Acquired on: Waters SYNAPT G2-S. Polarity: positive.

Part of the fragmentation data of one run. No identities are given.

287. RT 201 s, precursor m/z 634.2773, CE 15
m/z        int
233.002    106
249.057    113
249.063    172
303.145    117
317.051    134
362.044    252
363.049    161
377.059    198
438.048    102
449.081    133
487.224    89
506.086    167
506.098    241
507.096    145
513.854    106
522.605    112
559.248    113
590.246    141
591.250    102
592.248    95
634.271    1000
634.286    742

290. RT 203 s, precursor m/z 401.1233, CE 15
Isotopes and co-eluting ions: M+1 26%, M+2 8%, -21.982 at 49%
m/z        int
112.086    44
123.078    42
175.120    51
265.108    60
265.115    74
286.151    69
298.061    396
299.062    118
299.073    40
314.057    1000
315.056    128
316.056    82
327.087    536
328.091    77

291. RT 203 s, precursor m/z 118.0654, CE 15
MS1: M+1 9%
m/z        int
103.054    308
112.860    63
118.065    1000

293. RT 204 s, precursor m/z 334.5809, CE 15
m/z        int
109.077    253
110.071    505
122.070    425
122.074    494
123.083    371
124.082    372
130.054    353
154.041    299
186.101    213
191.041    268
191.974    219
199.069    253
200.081    215
211.075    577
217.107    231
224.014    253
227.049    208
234.944    197
276.070    306
276.076    1000
276.083    652
311.147    215

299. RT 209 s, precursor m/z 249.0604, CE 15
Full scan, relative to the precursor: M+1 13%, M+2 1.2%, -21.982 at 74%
m/z        int
119.034    215
123.076    45
136.062    1000
137.062    48
148.062    47
149.903    43
149.908    69
174.098    51
176.118    49
178.094    40
178.102    73
221.138    45
249.062    98

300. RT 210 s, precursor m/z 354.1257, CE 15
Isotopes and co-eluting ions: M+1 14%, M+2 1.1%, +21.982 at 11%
m/z        int
138.024    142
151.072    200
170.975    183
174.874    183
185.038    237
193.061    372
194.041    186
194.845    192
197.971    140
212.053    294
226.044    137
231.045    175
238.142    161
249.079    137
267.094    205
279.096    234
297.104    296
299.085    167
328.209    233
338.178    145
339.062    205
354.126    1000

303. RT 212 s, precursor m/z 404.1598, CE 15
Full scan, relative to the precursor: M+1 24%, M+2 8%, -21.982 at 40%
m/z        int
148.007    221
149.013    55
164.002    307
165.008    116
191.996    288
192.057    223
207.079    342
251.070    60
301.097    164
317.092    1000
318.095    214
319.090    90
404.159    129

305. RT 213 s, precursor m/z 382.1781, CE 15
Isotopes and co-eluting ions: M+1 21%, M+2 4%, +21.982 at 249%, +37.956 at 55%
m/z        int
125.018    60
126.025    281
127.033    40
185.098    1000
186.102    132
338.189    42

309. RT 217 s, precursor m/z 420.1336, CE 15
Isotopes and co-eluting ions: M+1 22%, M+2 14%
m/z        int
129.103    82
136.064    271
179.976    58
191.066    61
207.968    266
223.054    566
226.122    85
244.023    68
247.965    64
267.041    123
268.052    78
287.059    68
333.068    1000
333.089    225
333.099    94
334.066    170
335.063    195
349.201    62
360.849    61
372.684    78
377.971    75
420.137    215

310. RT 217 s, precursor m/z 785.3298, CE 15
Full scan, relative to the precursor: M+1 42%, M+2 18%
m/z        int
136.062    603
165.008    51
191.997    56
207.080    75
243.087    79
251.071    41
301.096    101
317.092    379
318.094    73
341.121    80
348.069    423
396.094    40
404.161    1000
405.156    78
405.164    215
406.160    79
421.090    96
439.100    345
440.103    126

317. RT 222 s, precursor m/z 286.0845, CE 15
m/z        int
110.073    286
110.097    751
112.051    411
112.054    359
120.042    335
127.878    242
129.104    242
132.905    242
136.061    1000
156.013    304
157.080    273
162.971    273
174.020    397
184.005    261
184.089    255
188.919    286
212.867    451
213.078    373
222.963    286
229.869    304
250.916    248
253.166    311

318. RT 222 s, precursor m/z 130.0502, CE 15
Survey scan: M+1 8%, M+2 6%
m/z        int
115.056    1000
116.062    963

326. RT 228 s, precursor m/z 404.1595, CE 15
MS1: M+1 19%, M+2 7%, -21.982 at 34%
m/z        int
136.061    59
148.007    185
149.014    80
164.002    302
165.010    163
176.080    74
191.996    160
192.056    193
193.061    46
207.081    374
208.082    41
271.089    170
301.098    174
317.093    1000
318.095    172
319.089    45
319.098    41
404.162    62

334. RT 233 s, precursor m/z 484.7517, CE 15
m/z        int
118.920    527
122.072    754
140.916    582
188.954    555
216.139    764
230.112    609
231.081    782
232.142    527
240.035    573
274.048    887
274.053    958
302.055    591
319.180    955
328.142    591
348.160    882
355.065    646
356.726    1000
384.127    545
426.216    536
437.225    573
476.235    700
484.752    900

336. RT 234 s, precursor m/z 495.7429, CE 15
m/z        int
142.035    770
163.082    644
181.096    563
194.119    632
216.113    851
225.932    759
270.062    712
270.140    586
275.151    689
311.167    747
330.317    782
334.747    759
367.081    724
408.228    655
408.277    598
416.242    782
417.711    621
452.217    609
458.719    552
460.204    1000
487.714    862
493.008    644

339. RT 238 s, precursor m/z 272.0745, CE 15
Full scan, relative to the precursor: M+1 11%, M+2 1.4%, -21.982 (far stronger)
m/z        int
105.032    493
110.099    521
111.057    411
126.090    452
127.089    466
134.889    438
153.066    1000
156.889    589
157.810    630
158.929    849
160.031    397
170.894    507
171.877    712
172.862    644
175.119    562
184.075    438
189.072    685
195.886    616
212.086    644
214.963    534
215.099    493
269.116    616

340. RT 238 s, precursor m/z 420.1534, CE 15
m/z        int
136.062    354
177.032    41
191.997    51
214.095    70
229.040    54
243.040    47
266.131    78
299.019    41
299.084    79
303.074    66
315.076    110
333.060    50
333.066    41
333.087    1000
334.090    208
346.116    69
376.970    77
379.207    42
394.983    51
420.157    56

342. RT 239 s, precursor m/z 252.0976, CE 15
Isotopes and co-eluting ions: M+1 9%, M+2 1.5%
m/z        int
119.034    142
119.039    65
120.031    79
120.040    180
136.062    1000
137.057    184
137.064    930
137.069    243
162.077    55
192.052    50

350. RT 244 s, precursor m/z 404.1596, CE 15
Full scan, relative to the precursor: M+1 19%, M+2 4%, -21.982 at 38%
m/z        int
148.006    148
149.014    85
164.001    240
165.007    55
165.011    97
191.997    264
192.056    185
207.080    280
208.084    64
271.088    70
301.096    164
317.092    1000
318.096    179
404.160    104

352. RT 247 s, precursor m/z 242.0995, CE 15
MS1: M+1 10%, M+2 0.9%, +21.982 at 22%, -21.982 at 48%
m/z        int
111.065    477
114.042    625
116.072    307
119.037    386
119.062    420
125.072    341
128.896    329
129.100    545
133.073    261
136.075    920
140.012    329
149.070    420
153.025    307
170.073    1000
171.938    466
172.950    454
187.831    568
197.034    772
204.905    364
223.849    273
226.165    454
242.101    305

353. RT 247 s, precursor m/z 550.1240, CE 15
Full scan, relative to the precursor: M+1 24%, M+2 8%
m/z        int
115.088    593
129.105    465
130.052    704
136.061    574
192.206    444
201.015    583
231.044    972
249.064    1000
265.123    685
269.144    546
310.177    546
316.147    509
317.947    611
352.135    491
360.112    472
407.769    463
505.045    519
520.137    463
521.310    676
532.262    871
541.309    546
545.955    629

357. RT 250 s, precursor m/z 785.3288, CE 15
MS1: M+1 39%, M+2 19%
m/z        int
136.062    959
137.066    80
191.996    60
207.079    49
243.088    104
250.093    49
317.086    54
317.094    220
341.123    103
348.069    749
349.073    138
359.134    177
396.092    104
404.159    707
405.160    109
405.169    42
421.081    70
421.092    139
439.099    1000
440.104    182

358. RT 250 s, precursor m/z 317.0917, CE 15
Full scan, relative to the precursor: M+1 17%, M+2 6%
m/z        int
100.077    342
103.057    1000
112.089    364
124.087    423
136.040    450
136.059    604
138.054    387
153.914    549
155.057    487
164.000    883
174.134    487
180.897    378
181.226    541
186.000    350
194.939    333
198.061    567
198.834    595
199.118    387
201.117    378
213.875    369
243.036    522
268.115    396

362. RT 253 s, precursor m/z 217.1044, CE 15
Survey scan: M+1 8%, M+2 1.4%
m/z        int
109.077    33
115.945    50
118.921    90
119.072    79
126.040    46
132.044    69
136.931    62
138.935    33
140.913    33
143.187    89
144.896    105
148.062    53
173.003    77
181.070    62
190.086    57
193.004    40
196.160    62
197.039    45
200.985    53
203.141    85
205.102    45
217.106    1000

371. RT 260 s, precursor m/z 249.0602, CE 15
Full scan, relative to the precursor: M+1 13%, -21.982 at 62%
m/z        int
112.024    133
119.031    126
119.036    108
121.051    121
132.906    266
136.062    484
136.068    116
148.908    136
149.902    191
149.907    1000
150.913    171
151.905    142
152.923    109
162.079    812
166.918    121
167.916    124
175.084    221
183.922    106
190.933    127
192.052    378
208.867    130
249.060    887

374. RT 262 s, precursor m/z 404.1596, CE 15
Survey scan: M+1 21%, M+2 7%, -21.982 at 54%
m/z        int
148.007    200
149.015    40
164.002    275
165.009    160
175.073    54
191.996    181
192.056    120
207.079    274
251.069    43
271.086    115
301.097    232
302.103    41
317.092    1000
318.090    93
318.098    163
319.086    52
404.163    45

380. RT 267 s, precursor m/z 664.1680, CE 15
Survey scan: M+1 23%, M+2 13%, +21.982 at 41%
m/z        int
130.051    41
131.045    60
142.086    70
177.033    116
184.097    81
231.043    128
259.110    82
261.126    94
288.064    73
293.098    324
294.100    50
335.082    52
437.150    1000
438.153    190
439.148    110
535.126    152
548.181    67
566.192    491
567.194    145
568.190    70
664.168    362

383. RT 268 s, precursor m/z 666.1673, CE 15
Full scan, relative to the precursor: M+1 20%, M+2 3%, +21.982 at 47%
m/z        int
131.045    172
142.086    124
177.033    161
184.096    173
231.043    146
232.045    96
293.098    310
294.099    305
295.094    290
413.055    105
437.151    401
438.152    1000
439.146    879
439.156    346
440.149    254
536.129    232
537.125    207
549.182    131
567.195    642
568.191    848
569.193    152
666.168    547

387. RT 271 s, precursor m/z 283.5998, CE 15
m/z        int
112.024    151
113.019    208
113.060    304
124.077    140
130.049    399
132.050    145
142.088    1000
152.142    151
156.104    142
157.112    228
159.058    158
181.063    183
184.095    276
185.098    159
186.868    151
195.886    159
197.127    252
213.120    273
213.125    221
228.145    254
252.947    186
261.127    714

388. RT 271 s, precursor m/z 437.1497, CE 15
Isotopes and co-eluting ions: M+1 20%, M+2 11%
m/z        int
157.074    224
171.094    227
172.085    337
172.090    305
173.069    188
197.097    345
198.065    979
198.104    262
224.119    488
243.084    754
243.091    608
254.133    234
323.108    169
323.114    225
341.118    354
341.125    911
359.129    631
379.197    180
396.093    1000
421.084    685
421.095    435
437.147    332
